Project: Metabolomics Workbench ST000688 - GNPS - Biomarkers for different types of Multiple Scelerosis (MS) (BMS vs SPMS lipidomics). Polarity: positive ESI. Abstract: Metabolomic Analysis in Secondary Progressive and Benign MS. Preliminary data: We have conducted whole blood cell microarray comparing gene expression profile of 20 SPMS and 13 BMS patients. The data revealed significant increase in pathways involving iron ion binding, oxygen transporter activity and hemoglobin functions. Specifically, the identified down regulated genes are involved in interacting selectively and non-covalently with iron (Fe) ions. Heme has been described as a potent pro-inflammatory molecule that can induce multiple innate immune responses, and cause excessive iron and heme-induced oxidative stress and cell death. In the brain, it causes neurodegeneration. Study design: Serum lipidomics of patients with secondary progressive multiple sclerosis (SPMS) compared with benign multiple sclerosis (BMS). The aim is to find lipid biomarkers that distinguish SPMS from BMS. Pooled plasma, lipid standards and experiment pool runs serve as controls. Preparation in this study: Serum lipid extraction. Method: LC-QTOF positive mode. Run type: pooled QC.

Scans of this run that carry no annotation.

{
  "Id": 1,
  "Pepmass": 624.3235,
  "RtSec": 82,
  "msms": [[104.107, 266], [461.203, 320], [483.249, 500], [503.186, 63], [507.248, 58], [542.322, 999], [564.304, 181], [566.322, 81], [624.323, 837]]
}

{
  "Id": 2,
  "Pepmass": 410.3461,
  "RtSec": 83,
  "msms": [[89.060, 205], [133.085, 269], [177.111, 95], [239.148, 999], [277.212, 55], [297.255, 74], [333.277, 106], [350.169, 43], [357.279, 229], [375.291, 166], [393.321, 903], [410.347, 862]]
}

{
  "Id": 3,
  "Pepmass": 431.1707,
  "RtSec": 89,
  "msms": [[147.115, 24], [223.051, 65], [243.018, 54], [251.185, 101], [269.198, 45], [271.206, 43], [273.181, 99], [311.208, 33], [311.245, 42], [319.048, 26], [335.179, 26], [371.302, 50], [375.111, 96], [389.277, 25], [389.314, 31], [413.309, 42], [413.340, 40], [431.172, 999]]
}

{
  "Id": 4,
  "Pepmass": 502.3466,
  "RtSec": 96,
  "msms": [[86.097, 19], [104.108, 61], [125.001, 48], [161.018, 21], [184.074, 150], [313.273, 69], [359.207, 19], [399.249, 61], [443.274, 384], [485.348, 53], [502.349, 999]]
}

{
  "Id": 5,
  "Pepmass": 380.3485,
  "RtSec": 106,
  "msms": [[89.060, 157], [133.085, 194], [177.111, 65], [195.122, 999], [363.311, 517]]
}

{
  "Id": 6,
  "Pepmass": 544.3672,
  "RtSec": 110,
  "msms": [[104.107, 135], [146.981, 68], [339.290, 88], [485.265, 999]]
}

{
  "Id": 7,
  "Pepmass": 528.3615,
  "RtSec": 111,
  "msms": [[104.107, 58], [161.017, 25], [339.290, 42], [345.298, 19], [425.262, 50], [469.290, 444], [487.199, 90], [498.781, 24], [528.365, 999]]
}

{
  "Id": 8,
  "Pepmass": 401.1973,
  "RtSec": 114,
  "msms": [[267.161, 14], [281.146, 11], [281.178, 22], [283.263, 16], [284.267, 85], [299.193, 7], [319.193, 44], [337.200, 8], [341.094, 32], [341.185, 122], [401.199, 999]]
}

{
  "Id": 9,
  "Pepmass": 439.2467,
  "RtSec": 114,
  "msms": [[319.194, 999], [337.204, 251], [379.215, 105], [439.251, 205]]
}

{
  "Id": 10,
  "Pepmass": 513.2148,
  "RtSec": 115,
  "msms": [[184.073, 60], [457.151, 999], [513.214, 293]]
}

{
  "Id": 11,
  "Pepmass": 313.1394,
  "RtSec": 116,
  "msms": [[91.055, 800], [149.022, 999], [205.085, 186], [205.097, 63], [220.122, 286], [235.147, 266]]
}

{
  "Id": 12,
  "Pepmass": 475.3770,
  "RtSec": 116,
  "msms": [[59.060, 99], [195.155, 120], [223.189, 96], [251.048, 474], [307.106, 439], [307.124, 169], [321.027, 241], [335.187, 118], [363.173, 999], [377.089, 620], [377.100, 362], [393.299, 127], [419.230, 172], [419.248, 263], [421.347, 176], [433.156, 525], [439.368, 269], [457.395, 92]]
}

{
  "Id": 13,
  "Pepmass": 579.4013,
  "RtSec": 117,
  "msms": [[59.063, 28], [88.113, 40], [104.108, 17], [279.231, 18], [281.139, 20], [301.141, 418], [355.215, 66], [433.333, 28], [435.168, 17], [436.171, 20], [439.742, 23], [534.290, 19], [561.380, 43], [561.484, 37], [575.412, 131], [579.401, 999]]
}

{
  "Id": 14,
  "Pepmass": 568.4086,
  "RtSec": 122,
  "msms": [[104.107, 71], [184.072, 150], [492.349, 42], [510.356, 999], [568.409, 124]]
}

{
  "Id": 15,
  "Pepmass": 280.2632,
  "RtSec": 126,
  "msms": [[121.029, 61], [122.030, 41], [149.023, 999], [150.026, 963], [205.087, 57], [206.089, 150], [245.226, 43], [263.236, 51], [280.263, 130]]
}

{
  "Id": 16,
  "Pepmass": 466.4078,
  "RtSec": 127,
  "msms": [[89.059, 36], [133.086, 44], [161.135, 32], [177.113, 35], [189.163, 32], [239.148, 204], [255.234, 32], [279.230, 62], [283.174, 43], [284.181, 34], [389.338, 36], [393.093, 102], [403.360, 195], [413.343, 319], [421.352, 67], [431.354, 305], [449.360, 263], [466.411, 999]]
}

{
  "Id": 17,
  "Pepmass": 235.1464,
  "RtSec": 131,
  "msms": [[57.073, 186], [123.044, 60], [179.105, 285], [189.070, 190], [190.082, 66], [202.074, 68], [204.091, 103], [205.100, 321], [219.114, 97], [219.127, 53], [220.124, 999], [235.148, 881]]
}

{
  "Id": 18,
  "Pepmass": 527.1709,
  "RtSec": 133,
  "msms": [[89.063, 18], [133.084, 35], [184.072, 145], [185.074, 63], [186.076, 65], [187.080, 15], [223.050, 12], [327.201, 19], [328.207, 57], [335.181, 13], [454.132, 53], [457.154, 57], [471.111, 84], [492.417, 18], [510.187, 165], [510.411, 45], [525.486, 25], [527.174, 999]]
}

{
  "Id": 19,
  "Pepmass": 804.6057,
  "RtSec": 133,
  "msms": [[89.060, 10], [133.085, 44], [177.113, 18], [221.138, 10], [265.167, 8], [397.243, 5], [492.275, 9], [546.346, 9], [547.338, 13], [591.359, 107], [744.479, 15], [745.482, 18], [787.589, 8], [804.606, 999]]
}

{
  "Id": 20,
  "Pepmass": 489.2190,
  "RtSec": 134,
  "msms": [[147.019, 140], [175.014, 41], [321.030, 441], [377.092, 999], [433.156, 413], [471.418, 42], [489.217, 753]]
}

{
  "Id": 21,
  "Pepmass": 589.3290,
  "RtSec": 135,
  "msms": [[59.062, 194], [531.277, 13], [589.328, 999]]
}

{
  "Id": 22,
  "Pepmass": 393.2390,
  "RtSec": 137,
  "msms": [[149.023, 11], [165.126, 8], [310.173, 31], [311.166, 23], [311.254, 8], [319.202, 10], [328.187, 5], [347.332, 5], [375.292, 11], [375.326, 14], [375.362, 6], [393.239, 999]]
}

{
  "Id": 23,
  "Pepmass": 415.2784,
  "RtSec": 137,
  "msms": [[119.085, 108], [295.195, 999], [313.206, 418], [331.216, 58], [355.218, 120], [355.251, 69], [415.281, 108]]
}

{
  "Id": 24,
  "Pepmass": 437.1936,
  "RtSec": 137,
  "msms": [[295.195, 154], [313.208, 62], [377.128, 34], [377.198, 700], [395.210, 156], [401.338, 43], [437.195, 999]]
}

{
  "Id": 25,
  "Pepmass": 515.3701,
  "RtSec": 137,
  "msms": [[100.111, 14], [119.088, 13], [247.166, 205], [263.164, 13], [265.177, 281], [273.182, 208], [291.194, 66], [455.178, 38], [473.196, 39], [497.433, 22], [515.372, 999]]
}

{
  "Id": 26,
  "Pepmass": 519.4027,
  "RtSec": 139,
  "msms": [[104.107, 29], [146.982, 33], [159.063, 13], [239.159, 120], [296.173, 35], [303.230, 12], [314.272, 12], [321.228, 12], [323.249, 16], [459.202, 185], [459.252, 39], [459.388, 15], [460.248, 243], [483.389, 50], [484.378, 20], [501.395, 68], [502.398, 51], [519.403, 999]]
}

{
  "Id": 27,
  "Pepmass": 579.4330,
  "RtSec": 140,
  "msms": [[119.086, 68], [184.073, 58], [263.235, 47], [279.230, 66], [301.092, 65], [301.141, 999], [301.211, 434], [377.368, 41], [403.357, 67], [419.348, 64], [421.367, 76], [525.368, 46], [525.466, 57], [534.299, 101], [561.485, 395]]
}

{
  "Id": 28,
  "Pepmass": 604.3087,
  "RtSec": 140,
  "msms": [[74.097, 49], [487.282, 511], [546.351, 999], [591.445, 59], [604.310, 951]]
}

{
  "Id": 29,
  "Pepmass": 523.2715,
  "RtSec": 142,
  "msms": [[59.062, 171], [184.071, 565], [327.202, 265], [331.146, 111], [365.306, 78], [403.214, 893], [421.220, 167], [463.222, 154], [463.304, 154], [465.240, 88], [469.384, 88], [469.413, 88], [487.423, 90], [505.349, 229], [505.426, 329], [505.447, 92], [506.367, 386], [523.274, 999]]
}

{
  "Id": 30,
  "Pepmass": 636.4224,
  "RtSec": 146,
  "msms": [[184.072, 239], [321.211, 33], [576.464, 58], [580.219, 41], [619.296, 50], [634.401, 14], [636.425, 999]]
}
